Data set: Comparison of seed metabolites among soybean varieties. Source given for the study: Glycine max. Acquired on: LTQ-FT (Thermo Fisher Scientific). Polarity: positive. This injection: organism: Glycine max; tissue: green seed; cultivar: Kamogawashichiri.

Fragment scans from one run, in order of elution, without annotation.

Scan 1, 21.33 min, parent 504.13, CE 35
(256.15, 149), (255.12, 999)

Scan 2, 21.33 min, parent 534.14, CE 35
(286.13, 151), (285.15, 999)

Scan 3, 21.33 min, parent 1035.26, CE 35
(532.98, 999), (503.08, 99)

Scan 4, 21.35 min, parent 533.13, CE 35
(286.14, 149), (285.14, 999)

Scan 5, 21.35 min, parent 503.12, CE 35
(256.16, 138), (255.13, 999)

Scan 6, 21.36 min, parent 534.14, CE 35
(286.14, 172), (285.17, 999)

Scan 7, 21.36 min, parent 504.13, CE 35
(256.16, 137), (255.08, 999)

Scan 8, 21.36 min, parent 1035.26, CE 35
(782.66, 99), (533.06, 999), (503.02, 321)

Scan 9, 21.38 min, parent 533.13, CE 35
(286.13, 139), (285.11, 999)

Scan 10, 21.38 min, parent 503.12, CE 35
(256.15, 129), (255.18, 999)

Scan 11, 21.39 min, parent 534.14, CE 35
(286.17, 170), (285.10, 999)

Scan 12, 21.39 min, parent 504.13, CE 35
(256.15, 167), (255.15, 999)

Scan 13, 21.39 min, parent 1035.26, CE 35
(991.93, 76), (985.99, 42), (895.09, 193), (842.68, 129), (813.03, 412), (769.04, 144), (532.98, 999), (503.26, 122), (501.17, 74)

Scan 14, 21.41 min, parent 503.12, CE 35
(256.21, 135), (255.10, 999)

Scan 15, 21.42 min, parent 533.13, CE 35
(387.31, 44), (286.20, 127), (285.14, 999)

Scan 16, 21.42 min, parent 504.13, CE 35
(256.15, 157), (255.17, 999)

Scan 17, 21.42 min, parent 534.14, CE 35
(387.27, 57), (286.14, 148), (285.11, 999)

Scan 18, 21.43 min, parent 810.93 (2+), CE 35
(1222.66, 55), (1221.58, 86), (1165.63, 137), (1164.59, 182), (1066.65, 54), (1065.46, 77), (994.51, 54), (793.30, 89), (789.37, 47), (788.20, 251), (737.51, 176), (736.66, 999), (728.00, 49), (723.65, 58), (722.66, 119), (681.12, 73), (680.08, 599), (666.49, 115), (665.79, 119)

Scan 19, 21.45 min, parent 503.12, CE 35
(256.16, 132), (255.10, 999)

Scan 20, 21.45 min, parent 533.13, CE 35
(387.23, 117), (286.27, 141), (285.17, 999)

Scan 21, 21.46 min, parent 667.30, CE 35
(649.25, 43), (636.26, 348), (635.26, 999), (631.23, 72), (617.22, 90), (607.34, 41), (599.26, 62), (575.29, 40), (511.31, 197), (510.19, 815), (496.11, 94), (479.22, 46), (478.14, 174), (453.37, 45), (452.27, 202), (337.24, 85)

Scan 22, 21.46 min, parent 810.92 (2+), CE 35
(1222.54, 88), (1221.65, 122), (1166.60, 80), (1165.53, 197), (1164.59, 272), (1066.49, 64), (1065.56, 111), (994.45, 60), (793.38, 175), (788.52, 191), (787.91, 185), (737.14, 769), (736.42, 999), (728.63, 57), (727.70, 86), (723.60, 45), (722.61, 218), (681.00, 184), (680.09, 899), (667.09, 57), (666.17, 263)

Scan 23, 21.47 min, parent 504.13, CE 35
(256.16, 145), (255.10, 999)

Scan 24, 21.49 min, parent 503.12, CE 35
(323.24, 65), (256.12, 127), (255.11, 999)

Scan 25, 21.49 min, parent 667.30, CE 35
(649.27, 55), (636.35, 297), (635.30, 999), (631.16, 67), (617.27, 69), (607.34, 63), (599.29, 56), (591.30, 41), (511.25, 169), (510.19, 760), (496.07, 83), (479.33, 60), (478.10, 179), (453.30, 49), (452.31, 163), (337.26, 82)

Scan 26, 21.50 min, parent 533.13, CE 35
(387.28, 376), (286.15, 160), (285.14, 999)

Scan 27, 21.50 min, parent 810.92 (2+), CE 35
(1222.71, 53), (1221.54, 79), (1165.62, 108), (1164.59, 166), (1065.54, 81), (793.21, 79), (788.65, 129), (787.88, 87), (737.62, 145), (736.67, 999), (727.74, 51), (722.62, 143), (681.11, 105), (680.10, 479), (666.63, 112), (665.87, 73)

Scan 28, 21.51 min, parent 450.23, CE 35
(322.30, 109), (321.19, 999), (304.24, 170)

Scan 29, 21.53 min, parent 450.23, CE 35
(322.28, 115), (321.22, 999), (304.19, 165), (303.38, 40)

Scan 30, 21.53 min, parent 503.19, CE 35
(341.14, 61), (325.19, 128), (323.23, 364), (311.22, 85), (256.23, 127), (255.11, 999), (175.14, 90)

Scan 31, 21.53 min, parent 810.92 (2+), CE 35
(1222.58, 104), (1221.62, 143), (1166.60, 82), (1165.58, 155), (1164.62, 348), (1066.54, 102), (1065.50, 158), (994.46, 81), (794.18, 54), (793.29, 127), (789.01, 51), (788.18, 287), (737.20, 999), (736.33, 756), (727.70, 136), (722.62, 266), (681.07, 168), (680.42, 547), (679.80, 600), (666.06, 313), (456.33, 51), (308.28, 54)

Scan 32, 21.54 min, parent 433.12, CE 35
(272.12, 131), (271.09, 999)

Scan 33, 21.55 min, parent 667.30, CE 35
(649.05, 51), (636.24, 374), (635.22, 999), (631.31, 72), (617.11, 40), (599.13, 78), (575.18, 44), (511.29, 231), (510.24, 722), (495.92, 68), (478.18, 193), (453.32, 52), (452.33, 196), (337.08, 67)

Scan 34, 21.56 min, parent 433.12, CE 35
(272.11, 135), (271.13, 999)

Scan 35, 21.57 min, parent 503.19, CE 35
(341.03, 122), (325.26, 271), (323.22, 703), (311.19, 207), (291.20, 58), (256.16, 121), (255.13, 999), (175.15, 169), (163.17, 62), (161.17, 45)

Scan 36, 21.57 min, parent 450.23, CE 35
(322.27, 135), (321.19, 999), (304.25, 171)

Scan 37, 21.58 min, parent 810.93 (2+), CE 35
(1222.65, 56), (1221.65, 93), (1166.77, 43), (1165.57, 121), (1164.61, 194), (1066.70, 46), (1065.57, 130), (793.99, 59), (793.27, 76), (788.64, 45), (787.93, 119), (737.62, 218), (736.64, 999), (727.77, 54), (723.63, 45), (722.69, 155), (681.01, 128), (680.07, 594), (666.58, 93), (665.86, 93)

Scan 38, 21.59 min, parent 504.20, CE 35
(341.04, 185), (326.30, 72), (325.23, 371), (324.27, 176), (323.18, 864), (312.19, 48), (311.18, 225), (291.18, 54), (256.14, 155), (255.13, 999), (175.11, 223), (163.12, 89), (161.18, 48)

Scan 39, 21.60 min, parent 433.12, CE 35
(272.19, 150), (271.11, 999)

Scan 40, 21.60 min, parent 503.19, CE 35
(341.02, 136), (325.25, 307), (324.65, 53), (323.17, 886), (311.23, 252), (291.14, 74), (256.28, 130), (255.18, 999), (175.21, 210), (163.11, 90), (161.22, 55)

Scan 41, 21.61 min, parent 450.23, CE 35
(322.20, 119), (321.17, 999), (304.17, 180), (287.21, 62)

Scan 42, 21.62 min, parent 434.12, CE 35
(272.14, 156), (271.10, 999)

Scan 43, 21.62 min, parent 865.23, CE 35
(433.09, 999), (271.10, 825)

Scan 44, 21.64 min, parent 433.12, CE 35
(272.16, 146), (271.12, 999)

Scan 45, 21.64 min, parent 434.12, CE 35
(272.14, 148), (271.09, 999)

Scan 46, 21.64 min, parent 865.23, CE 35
(433.05, 936), (271.18, 999)

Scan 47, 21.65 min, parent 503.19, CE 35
(341.10, 138), (325.24, 247), (323.17, 672), (311.23, 159), (256.10, 106), (255.12, 999), (175.12, 151), (163.19, 71)

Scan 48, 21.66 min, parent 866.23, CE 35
(434.07, 88), (433.08, 999), (272.21, 58), (271.10, 828)

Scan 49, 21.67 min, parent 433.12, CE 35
(272.13, 135), (271.10, 999)

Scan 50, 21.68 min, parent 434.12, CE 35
(272.14, 152), (271.10, 999)

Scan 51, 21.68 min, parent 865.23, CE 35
(433.11, 888), (271.17, 999)

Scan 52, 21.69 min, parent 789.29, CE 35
(664.36, 60), (663.17, 188), (645.19, 126), (627.25, 184), (609.09, 53), (531.15, 42), (434.05, 93), (433.05, 999), (357.14, 110), (338.98, 85), (321.16, 68), (303.22, 47)

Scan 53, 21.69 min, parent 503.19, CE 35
(341.10, 44), (325.22, 109), (323.15, 244), (311.18, 69), (256.20, 136), (255.17, 999), (175.12, 66)

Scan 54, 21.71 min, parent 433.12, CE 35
(272.14, 131), (271.10, 999)

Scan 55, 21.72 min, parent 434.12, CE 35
(272.13, 146), (271.12, 999)

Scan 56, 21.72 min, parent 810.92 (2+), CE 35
(1222.66, 58), (1221.62, 84), (1166.56, 45), (1165.58, 145), (1164.56, 204), (1066.52, 57), (1065.59, 97), (793.59, 96), (788.49, 86), (787.83, 63), (737.64, 157), (736.65, 999), (722.67, 144), (680.60, 325), (679.87, 301), (666.11, 170)

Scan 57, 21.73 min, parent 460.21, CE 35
(314.21, 154), (313.25, 999)

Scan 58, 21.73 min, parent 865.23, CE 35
(829.33, 65), (821.55, 66), (792.60, 101), (785.08, 146), (620.10, 43), (530.99, 95), (467.98, 53), (433.06, 595), (333.29, 42), (282.21, 83), (271.23, 999)

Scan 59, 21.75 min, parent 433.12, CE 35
(272.15, 124), (271.11, 999)

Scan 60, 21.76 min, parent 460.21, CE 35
(442.20, 46), (314.27, 136), (313.26, 999)

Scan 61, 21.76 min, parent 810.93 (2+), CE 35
(1222.63, 72), (1221.65, 93), (1166.62, 43), (1165.58, 97), (1164.53, 176), (1066.51, 41), (1065.57, 89), (793.37, 91), (788.17, 177), (737.58, 172), (736.64, 999), (722.59, 161), (681.07, 113), (680.10, 613), (667.02, 47), (666.09, 152)

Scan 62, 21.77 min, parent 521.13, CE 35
(504.05, 125), (503.03, 999), (486.10, 54), (485.04, 366), (383.16, 56), (381.22, 214), (339.15, 116), (315.21, 320), (297.17, 133), (273.19, 519), (195.10, 85)

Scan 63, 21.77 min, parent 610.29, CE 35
(578.38, 46), (577.36, 203), (450.41, 44), (449.23, 221), (448.23, 999), (436.14, 169), (398.33, 216), (397.24, 975), (368.35, 104), (365.34, 128), (236.15, 77), (195.18, 174)
